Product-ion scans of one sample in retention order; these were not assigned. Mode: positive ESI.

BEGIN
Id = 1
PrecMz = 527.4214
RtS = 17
102.061 <100%>
164.058 <10%>
203.006 <31%>
212.893 <63%>
226.838 <65%>
235.839 <83%>
242.947 <71%>
276.911 <83%>
297.015 <27%>
349.824 <52%>
360.893 <71%>
361.010 <60%>
400.958 <40%>
411.077 <92%>
429.861 <52%>
433.031 <62%>
437.860 <81%>
492.862 <87%>
521.612 <60%>
END

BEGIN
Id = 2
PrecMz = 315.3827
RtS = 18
88.074 <22%>
97.995 <50%>
139.997 <45%>
144.977 <50%>
149.059 <53%>
150.808 <8%>
154.981 <64%>
170.104 <16%>
176.123 <42%>
186.950 <63%>
193.980 <37%>
195.026 <57%>
216.122 <100%>
221.032 <43%>
224.933 <29%>
226.155 <41%>
227.021 <46%>
239.141 <72%>
250.151 <16%>
299.268 <46%>
313.115 <66%>
END

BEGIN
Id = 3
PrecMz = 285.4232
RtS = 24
99.089 <41%>
107.084 <35%>
110.101 <9%>
122.962 <38%>
125.098 <65%>
127.112 <29%>
130.956 <31%>
134.934 <33%>
149.122 <77%>
150.999 <49%>
153.158 <21%>
156.974 <36%>
170.998 <38%>
173.083 <55%>
173.155 <56%>
177.167 <64%>
185.923 <38%>
193.993 <63%>
198.963 <16%>
204.011 <73%>
215.196 <25%>
225.106 <41%>
225.988 <29%>
239.018 <18%>
243.232 <100%>
247.235 <36%>
248.238 <42%>
253.888 <13%>
268.252 <47%>
283.148 <35%>
END

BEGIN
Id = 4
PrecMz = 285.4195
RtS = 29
107.084 <34%>
117.085 <49%>
122.973 <19%>
129.087 <37%>
131.104 <55%>
135.115 <47%>
140.119 <63%>
165.119 <19%>
167.146 <52%>
178.167 <36%>
188.173 <73%>
192.967 <58%>
193.992 <100%>
194.032 <58%>
195.215 <19%>
211.959 <82%>
214.775 <16%>
217.106 <40%>
219.175 <62%>
224.092 <66%>
231.995 <75%>
243.216 <21%>
245.032 <51%>
247.249 <44%>
268.268 <59%>
269.178 <68%>
283.281 <52%>
END

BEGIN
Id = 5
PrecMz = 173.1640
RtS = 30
90.945 <62%>
106.987 <79%>
117.987 <30%>
130.040 <91%>
130.965 <98%>
145.121 <77%>
158.003 <100%>
171.053 <55%>
END

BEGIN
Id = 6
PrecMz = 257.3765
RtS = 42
92.872 <75%>
125.094 <59%>
130.999 <57%>
149.901 <58%>
157.176 <100%>
159.143 <49%>
173.159 <81%>
174.994 <70%>
179.122 <23%>
184.093 <14%>
193.005 <99%>
193.996 <45%>
195.913 <33%>
196.091 <54%>
197.185 <64%>
199.118 <38%>
200.984 <43%>
215.073 <70%>
219.204 <65%>
221.029 <13%>
238.910 <38%>
238.981 <45%>
239.153 <49%>
239.975 <59%>
241.077 <67%>
241.856 <23%>
END

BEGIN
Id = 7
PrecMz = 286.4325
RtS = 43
124.967 <76%>
148.993 <63%>
149.974 <91%>
155.026 <30%>
193.995 <100%>
209.184 <74%>
224.015 <61%>
226.949 <61%>
226.994 <56%>
263.004 <78%>
266.878 <46%>
271.199 <63%>
284.146 <78%>
END

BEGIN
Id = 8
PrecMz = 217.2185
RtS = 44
176.934 <76%>
201.105 <94%>
215.085 <90%>
215.181 <100%>
END

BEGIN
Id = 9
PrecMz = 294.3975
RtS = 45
110.059 <79%>
130.890 <61%>
133.986 <73%>
159.993 <64%>
160.135 <100%>
167.004 <53%>
198.952 <56%>
246.864 <50%>
254.862 <42%>
256.227 <59%>
284.932 <42%>
289.806 <65%>
END

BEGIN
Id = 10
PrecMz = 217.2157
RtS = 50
128.987 <45%>
149.896 <11%>
156.058 <33%>
173.985 <34%>
174.973 <41%>
174.995 <26%>
175.018 <56%>
175.993 <36%>
196.920 <33%>
206.151 <58%>
215.088 <100%>
END

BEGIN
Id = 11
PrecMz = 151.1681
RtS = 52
110.007 <70%>
110.977 <65%>
112.005 <54%>
119.018 <66%>
128.022 <64%>
132.002 <100%>
132.063 <50%>
149.069 <36%>
END

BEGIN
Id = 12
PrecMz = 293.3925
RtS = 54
89.982 <2%>
116.104 <16%>
160.132 <100%>
160.184 <5%>
161.142 <22%>
176.852 <17%>
209.979 <13%>
233.026 <10%>
273.216 <12%>
END

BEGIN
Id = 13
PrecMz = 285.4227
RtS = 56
74.929 <64%>
103.074 <71%>
107.086 <75%>
111.117 <61%>
117.086 <92%>
129.091 <71%>
153.136 <63%>
157.985 <66%>
158.967 <68%>
167.002 <78%>
168.148 <73%>
173.154 <61%>
181.192 <56%>
185.153 <78%>
190.998 <24%>
193.995 <71%>
211.866 <100%>
213.181 <54%>
224.987 <75%>
226.949 <64%>
242.965 <66%>
255.902 <59%>
255.931 <41%>
260.972 <58%>
266.274 <66%>
283.121 <56%>
END

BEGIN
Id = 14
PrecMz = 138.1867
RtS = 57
76.876 <8%>
119.020 <70%>
121.969 <100%>
128.010 <68%>
136.085 <64%>
END

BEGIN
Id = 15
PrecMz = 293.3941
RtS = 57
102.089 <35%>
131.034 <43%>
137.160 <44%>
139.164 <16%>
143.999 <30%>
160.128 <100%>
163.032 <57%>
201.939 <31%>
221.112 <35%>
229.019 <43%>
249.960 <38%>
250.180 <36%>
260.202 <34%>
273.218 <33%>
274.219 <40%>
END

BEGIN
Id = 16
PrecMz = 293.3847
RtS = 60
100.062 <27%>
142.123 <33%>
155.050 <53%>
160.130 <100%>
161.137 <50%>
174.040 <14%>
229.950 <35%>
250.917 <32%>
273.215 <48%>
274.905 <32%>
END

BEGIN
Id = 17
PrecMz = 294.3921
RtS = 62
148.933 <53%>
158.967 <32%>
160.133 <100%>
161.136 <50%>
177.040 <32%>
207.209 <5%>
221.194 <24%>
228.877 <41%>
232.956 <32%>
233.154 <42%>
234.977 <25%>
267.125 <52%>
268.887 <51%>
273.215 <38%>
274.216 <45%>
282.010 <49%>
END

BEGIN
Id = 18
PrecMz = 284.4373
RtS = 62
111.114 <72%>
122.101 <85%>
123.114 <55%>
123.966 <36%>
192.947 <85%>
212.855 <77%>
225.014 <89%>
226.949 <72%>
231.210 <77%>
236.936 <45%>
265.242 <83%>
267.161 <85%>
281.967 <23%>
282.074 <100%>
END

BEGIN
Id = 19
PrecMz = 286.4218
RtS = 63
117.090 <86%>
159.115 <72%>
173.078 <78%>
185.188 <55%>
193.999 <71%>
225.106 <72%>
244.979 <100%>
265.252 <95%>
268.261 <66%>
END

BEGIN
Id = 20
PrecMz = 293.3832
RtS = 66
99.867 <20%>
140.100 <19%>
143.124 <20%>
158.113 <27%>
160.133 <100%>
161.132 <17%>
175.985 <21%>
177.165 <14%>
202.988 <20%>
209.015 <23%>
220.993 <24%>
227.954 <19%>
230.992 <20%>
235.298 <13%>
249.136 <22%>
260.314 <30%>
273.217 <23%>
274.223 <23%>
END

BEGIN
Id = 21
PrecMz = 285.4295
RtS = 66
135.115 <74%>
143.107 <80%>
157.121 <76%>
165.137 <66%>
173.096 <88%>
193.996 <100%>
201.851 <86%>
208.026 <58%>
223.033 <52%>
223.057 <60%>
223.235 <68%>
238.910 <68%>
244.995 <78%>
265.252 <50%>
283.144 <26%>
283.171 <80%>
END

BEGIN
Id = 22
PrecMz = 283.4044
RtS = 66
103.934 <100%>
164.084 <9%>
174.955 <69%>
181.153 <87%>
209.190 <35%>
215.190 <81%>
224.021 <72%>
234.977 <80%>
240.990 <74%>
244.998 <81%>
245.107 <81%>
254.951 <63%>
265.249 <52%>
281.206 <83%>
END

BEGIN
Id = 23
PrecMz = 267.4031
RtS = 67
111.116 <52%>
123.112 <42%>
128.985 <52%>
130.997 <32%>
133.087 <44%>
149.011 <32%>
177.003 <100%>
211.982 <40%>
220.970 <55%>
249.262 <34%>
265.135 <34%>
END

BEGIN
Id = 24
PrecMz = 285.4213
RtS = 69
103.072 <41%>
109.066 <55%>
115.077 <44%>
121.035 <56%>
121.100 <63%>
148.974 <30%>
153.128 <38%>
159.133 <36%>
163.146 <55%>
167.133 <52%>
171.131 <39%>
173.154 <63%>
185.150 <44%>
188.168 <45%>
191.166 <45%>
192.152 <48%>
193.994 <100%>
195.168 <39%>
215.196 <46%>
223.203 <32%>
237.001 <32%>
238.999 <39%>
239.021 <56%>
243.233 <59%>
246.011 <52%>
261.242 <41%>
283.268 <44%>
END

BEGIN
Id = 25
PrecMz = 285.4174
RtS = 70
88.031 <19%>
102.060 <49%>
103.084 <46%>
107.098 <51%>
116.931 <92%>
131.106 <41%>
140.112 <62%>
144.113 <41%>
157.121 <23%>
181.157 <37%>
187.176 <48%>
191.171 <49%>
193.996 <100%>
195.944 <10%>
199.166 <24%>
205.876 <42%>
216.055 <35%>
221.029 <35%>
223.087 <54%>
227.228 <70%>
229.215 <23%>
247.239 <24%>
251.188 <54%>
268.265 <41%>
269.913 <43%>
END

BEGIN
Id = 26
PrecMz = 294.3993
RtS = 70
102.093 <100%>
147.081 <94%>
160.138 <67%>
160.809 <35%>
165.962 <73%>
192.000 <63%>
225.922 <92%>
231.011 <84%>
252.969 <82%>
253.913 <59%>
END

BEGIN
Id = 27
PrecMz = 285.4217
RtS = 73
135.117 <43%>
154.927 <65%>
163.144 <100%>
187.971 <89%>
199.188 <62%>
204.921 <51%>
210.949 <46%>
226.991 <46%>
266.258 <64%>
268.203 <91%>
268.914 <10%>
269.243 <75%>
283.148 <54%>
END

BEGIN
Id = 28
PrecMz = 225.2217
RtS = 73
113.959 <24%>
138.962 <30%>
141.955 <100%>
145.934 <38%>
166.996 <22%>
167.104 <29%>
177.106 <42%>
178.991 <8%>
180.109 <11%>
182.985 <22%>
184.947 <35%>
186.953 <24%>
END

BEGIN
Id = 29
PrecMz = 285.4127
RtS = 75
80.914 <100%>
98.003 <84%>
152.986 <77%>
153.006 <34%>
156.947 <75%>
157.116 <66%>
178.970 <86%>
201.187 <93%>
226.167 <84%>
229.209 <77%>
243.151 <30%>
283.151 <91%>
END

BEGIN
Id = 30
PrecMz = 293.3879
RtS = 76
88.932 <5%>
160.130 <100%>
168.027 <14%>
174.989 <16%>
186.934 <11%>
188.889 <7%>
218.901 <19%>
244.936 <7%>
252.976 <16%>
254.882 <14%>
270.885 <13%>
273.220 <19%>
274.219 <10%>
END

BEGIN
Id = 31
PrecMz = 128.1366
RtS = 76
110.013 <100%>
110.971 <43%>
111.969 <67%>
116.033 <52%>
120.106 <40%>
125.988 <49%>
END

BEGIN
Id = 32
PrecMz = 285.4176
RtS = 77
103.076 <84%>
111.022 <76%>
113.058 <45%>
131.002 <41%>
148.991 <62%>
149.011 <53%>
151.014 <58%>
152.050 <62%>
170.977 <32%>
176.919 <38%>
178.965 <78%>
191.034 <22%>
192.978 <71%>
195.168 <53%>
199.956 <49%>
205.994 <51%>
216.851 <55%>
225.104 <100%>
225.226 <16%>
229.212 <30%>
239.015 <53%>
239.960 <34%>
243.229 <50%>
247.245 <66%>
255.006 <53%>
268.262 <49%>
268.334 <42%>
283.268 <58%>
END

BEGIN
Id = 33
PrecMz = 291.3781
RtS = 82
114.093 <28%>
146.112 <32%>
160.134 <100%>
161.132 <41%>
199.065 <38%>
227.957 <35%>
244.976 <5%>
260.246 <27%>
273.220 <39%>
END

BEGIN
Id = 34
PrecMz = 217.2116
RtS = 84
115.006 <87%>
128.983 <83%>
159.962 <79%>
174.981 <89%>
199.958 <100%>
214.222 <94%>
END

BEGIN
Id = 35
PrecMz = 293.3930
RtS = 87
102.091 <15%>
109.010 <8%>
142.122 <25%>
143.041 <24%>
150.901 <21%>
151.014 <20%>
158.118 <25%>
160.131 <100%>
160.150 <26%>
161.138 <25%>
162.086 <10%>
199.003 <14%>
202.981 <18%>
212.876 <25%>
224.954 <12%>
229.031 <12%>
233.966 <13%>
235.167 <25%>
250.829 <24%>
273.213 <30%>
278.184 <20%>
281.046 <18%>
291.231 <15%>
END

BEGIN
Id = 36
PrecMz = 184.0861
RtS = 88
97.966 <21%>
99.933 <22%>
113.962 <38%>
115.962 <25%>
125.003 <21%>
140.964 <20%>
141.957 <100%>
142.957 <13%>
143.958 <19%>
143.997 <30%>
144.965 <25%>
145.935 <23%>
146.936 <25%>
END

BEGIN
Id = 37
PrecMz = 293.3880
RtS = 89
135.112 <10%>
140.105 <18%>
140.985 <16%>
142.120 <27%>
143.903 <15%>
149.013 <17%>
160.132 <100%>
185.923 <21%>
246.995 <31%>
249.149 <14%>
252.069 <9%>
262.211 <22%>
263.114 <20%>
272.880 <18%>
273.218 <16%>
274.224 <19%>
277.226 <13%>
291.241 <19%>
END

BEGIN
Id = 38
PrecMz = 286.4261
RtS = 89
109.099 <79%>
163.035 <48%>
169.003 <100%>
198.986 <40%>
215.208 <89%>
226.997 <89%>
END

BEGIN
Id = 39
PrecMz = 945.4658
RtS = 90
122.906 <10%>
233.121 <73%>
246.974 <89%>
274.892 <12%>
290.850 <65%>
378.065 <69%>
378.425 <27%>
384.800 <50%>
450.352 <85%>
513.238 <65%>
602.270 <19%>
613.120 <58%>
631.366 <10%>
650.386 <17%>
768.455 <42%>
786.899 <89%>
801.742 <89%>
815.351 <75%>
823.930 <85%>
901.717 <100%>
902.733 <60%>
908.362 <56%>
END

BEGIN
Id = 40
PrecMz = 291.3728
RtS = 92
125.092 <85%>
128.103 <38%>
160.131 <91%>
235.051 <65%>
273.217 <100%>
289.129 <93%>
END

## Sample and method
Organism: Homo sapiens
Instrument: maXis
Sample: extract: ethanol-water (1:1); method: electrospray ionization (positive), C18 reverse phase, maXis Impact; material: skin swab; clinical group: healthy
Project: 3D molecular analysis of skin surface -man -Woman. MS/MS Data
